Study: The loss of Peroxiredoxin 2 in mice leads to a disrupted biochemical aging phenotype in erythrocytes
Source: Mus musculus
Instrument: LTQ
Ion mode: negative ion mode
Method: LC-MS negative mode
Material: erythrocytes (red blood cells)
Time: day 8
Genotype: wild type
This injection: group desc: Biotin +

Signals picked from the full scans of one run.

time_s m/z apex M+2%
299 513.4 1.0e3 -
299 325.2 4.0e3 -
299 440.4 3.1e3 -
299 351.1 1.2e3 -
299 290.2 1.1e3 -
299 694.1 1.1e3 -
299 537.4 9.7e2 -
300 250.3 7.3e3 -
300 301.1 2.2e3 -
300 526.2 2.2e3 -
300 407.9 1.8e3 -
300 460.0 1.7e3 -
300 395.2 1.4e3 -
300 430.3 1.0e3 -
300 302.3 1.9e3 -
300 384.6 1.5e3 -
300 527.3 1.3e3 -
300 463.7 1.2e3 -
300 451.1 1.2e3 -
301 327.2 8.9e3 -
301 449.2 3.7e3 -
301 399.1 3.4e3 -
301 653.2 1.9e3 -
301 374.6 1.8e3 -
301 394.3 1.4e3 -
301 646.7 1.3e3 -
301 376.8 1.2e3 -
301 268.4 2.7e3 -
301 264.4 2.5e3 -
301 400.1 1.9e3 -
302 266.4 8.1e3 -
302 265.4 3.9e3 -
302 267.3 3.5e3 -
302 504.3 3.1e3 -
302 670.4 1.1e3 -
302 325.2 6.5e3 -
302 136.2 4.4e3 -
302 194.3 1.9e3 -
302 368.9 1.4e3 -
303 429.3 1.2e3 -
